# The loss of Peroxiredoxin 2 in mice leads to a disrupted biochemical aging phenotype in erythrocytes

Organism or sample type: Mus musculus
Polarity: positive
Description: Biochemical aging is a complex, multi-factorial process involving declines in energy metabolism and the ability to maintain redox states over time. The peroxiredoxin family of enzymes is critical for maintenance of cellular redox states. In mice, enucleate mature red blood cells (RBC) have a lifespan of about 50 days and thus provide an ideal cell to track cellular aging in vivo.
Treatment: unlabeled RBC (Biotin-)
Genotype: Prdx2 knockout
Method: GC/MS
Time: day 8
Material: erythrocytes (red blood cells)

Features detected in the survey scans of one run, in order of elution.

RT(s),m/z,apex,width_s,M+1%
415,159.2,8.1e4,1,-
415,144.1,7.2e4,1,-
415,174.2,7.2e4,1,-
415,255.2,3.1e5,1,-
415,113.2,2.8e5,1,-
415,239.1,2.1e5,1,-
415,70.0,1.2e5,1,-
415,167.3,1.2e5,1,-
415,254.2,9.9e4,1,-
415,84.1,9.3e4,1,-
415,244.1,8.6e4,1,-
415,55.1,8.6e4,2,-
415,85.3,8.6e4,1,-
415,66.3,7.8e4,3,-
415,183.1,7.7e4,1,-
415,70.8,7.7e4,2,-
415,212.8,7.5e4,1,-
415,166.5,7.4e4,1,-
415,182.2,1.7e5,1,-
415,98.2,1.1e5,2,-
415,61.1,8.3e4,1,-
415,169.1,8.3e4,1,-
416,299.2,7.4e4,1,-
417,133.0,8.1e4,1,-
417,206.6,8.4e4,3,-
418,221.2,9.5e4,1,-
418,76.5,1.0e5,2,-
419,280.8,9.1e4,1,-
419,96.0,7.3e4,2,-
421,209.1,1.1e5,2,-
422,146.6,1.9e5,3,-
422,172.2,1.4e5,1,-
422,100.1,1.1e5,1,-
422,126.1,9.9e4,1,-
422,117.3,9.4e4,1,-
422,130.2,8.4e4,1,-
422,58.1,1.3e5,1,-
422,71.2,1.2e5,1,-
422,115.1,9.7e4,2,-
422,59.1,7.4e4,2,-
422,120.1,6.9e4,2,-
423,69.1,1.5e5,3,-
423,209.1,1.0e5,2,-
425,155.2,9.7e4,1,-
425,98.9,7.1e4,2,-
426,66.0,1.0e5,1,-
426,149.2,7.1e4,1,-
426,120.0,6.8e4,2,-
426,111.1,1.7e5,2,-
426,98.1,8.9e4,2,-
426,96.0,3.1e5,1,-
426,56.1,1.9e5,1,-
426,68.2,1.4e5,1,-
426,296.3,1.0e5,1,20
426,209.1,8.7e4,2,-
426,110.2,6.9e4,1,-
427,291.2,2.7e5,1,-
427,101.1,1.8e5,2,-
427,148.1,9.9e4,3,-
427,130.0,8.7e4,1,-
427,100.2,8.4e4,2,-
427,72.1,2.2e5,2,-
427,292.2,1.8e5,1,-
427,57.1,1.3e5,1,-
427,58.1,1.2e5,1,-
427,116.3,1.2e5,1,-
427,128.2,1.1e5,1,-
427,99.7,9.4e4,2,-
427,129.1,9.0e4,1,-
427,191.1,8.9e4,3,-
427,59.0,8.4e4,2,-
427,133.1,7.9e4,3,-
427,146.1,7.8e4,4,-
427,216.7,7.8e4,1,-
427,149.1,7.6e4,6,-
427,202.2,7.6e4,1,-
427,87.1,7.2e4,2,-
427,193.1,6.9e4,10,-
430,146.7,2.9e5,2,-
430,191.0,7.1e4,1,-
430,281.1,9.5e4,9,-
430,206.1,7.0e4,2,-
431,146.1,1.0e5,2,-
431,209.2,6.6e4,2,20
432,114.3,7.1e4,2,-
432,120.1,8.3e4,2,-
433,56.1,7.6e4,1,-
435,205.5,7.9e4,1,-
435,188.2,6.8e4,2,-
436,112.0,1.0e5,2,-
436,192.2,7.5e4,2,-
436,112.3,7.4e4,1,-
436,96.1,9.2e4,1,-
436,191.1,6.9e4,4,-
437,58.2,9.1e4,2,-
438,373.3,7.8e4,1,22
438,372.9,7.5e4,2,23
438,206.7,2.1e5,3,-
439,191.1,1.3e5,2,-
439,148.1,1.3e5,4,-
440,206.3,1.0e5,2,-
440,58.1,7.7e4,2,-
440,66.3,8.6e4,2,-
440,270.4,8.2e4,1,-
440,269.2,7.2e4,2,-
441,146.4,1.2e5,1,-
441,72.2,1.0e5,3,-
445,59.1,7.8e4,2,-
445,74.2,7.8e4,3,-
445,56.0,7.0e4,2,-
445,209.1,8.8e4,1,-
445,133.1,8.1e4,3,-
447,206.3,7.2e4,3,-
447,149.1,6.9e4,3,-
448,96.1,9.5e4,2,-
449,193.1,8.3e4,4,-
449,280.8,7.1e4,2,-
449,131.3,6.8e4,1,-
450,191.1,9.1e4,4,-
450,146.2,8.6e4,1,-
450,241.0,7.9e4,1,-
451,281.1,8.6e4,3,-
453,72.5,1.2e5,2,-
454,280.8,7.0e4,3,-
455,206.3,7.7e4,5,-
456,72.1,8.1e4,4,-
459,146.6,8.0e4,3,-
459,252.2,1.4e5,1,-
459,72.5,2.2e5,2,-
459,209.1,1.1e5,3,-
460,59.2,8.4e4,2,-
460,70.0,7.5e4,1,-
460,128.1,9.6e4,1,-
460,100.2,7.8e4,1,-
460,188.3,7.7e4,2,-
461,162.9,1.5e5,1,-
461,206.4,8.8e4,2,-
461,193.2,7.3e4,3,-
462,76.1,8.4e4,3,-
463,281.1,1.4e5,1,-
464,76.3,8.2e4,1,-
465,71.0,2.7e5,2,-
465,198.0,6.7e4,1,-
465,72.0,2.6e5,1,-
465,124.4,7.6e4,1,-
465,70.3,6.9e4,2,-
465,58.2,9.9e4,2,-
465,70.0,7.4e4,2,-
466,148.1,1.5e5,2,-
466,281.2,2.6e5,2,26
466,280.5,1.0e5,1,-
466,218.2,8.3e4,1,12
466,206.3,8.0e4,1,-
467,191.1,8.3e4,2,-
468,193.2,7.1e4,2,-
469,177.2,7.7e4,2,21
469,265.3,2.1e5,3,-
469,150.2,1.5e5,2,-
469,131.2,1.1e5,1,-
469,251.2,1.0e5,1,-
469,59.1,8.2e4,3,-
469,144.9,7.5e4,3,-
470,84.3,9.4e4,1,-
470,70.1,7.2e4,2,-
470,115.0,1.3e5,2,-
470,89.2,1.1e5,2,-
470,134.2,6.9e4,3,-
470,133.1,2.6e5,1,-
470,146.3,2.0e5,3,-
470,56.3,1.9e5,1,-
470,55.3,1.6e5,1,-
470,209.1,1.4e5,2,20
470,51.1,1.3e5,1,-
470,266.1,1.3e5,1,-
470,69.0,1.2e5,2,-
470,79.1,1.2e5,1,-
470,89.7,1.2e5,2,-
470,102.8,9.5e4,1,-
470,117.1,9.4e4,2,-
470,66.1,7.7e4,3,-
470,58.1,7.5e4,2,-
470,54.3,7.4e4,1,-
470,106.1,7.1e4,1,-
470,193.2,6.8e4,2,-
470,52.2,6.7e4,1,-
470,280.5,3.2e5,1,-
470,72.2,2.9e5,1,-
470,285.1,2.9e5,1,29
470,78.1,2.5e5,1,-
470,265.0,2.1e5,1,-
470,369.3,2.1e5,1,34
470,104.1,2.0e5,2,-
470,208.1,2.0e5,1,-
470,55.0,1.7e5,1,-
470,221.1,1.5e5,1,-
470,353.0,1.3e5,1,-
470,88.6,1.1e5,1,-
470,119.1,1.1e5,1,-
470,484.2,1.1e5,1,-
470,249.0,1.0e5,1,-
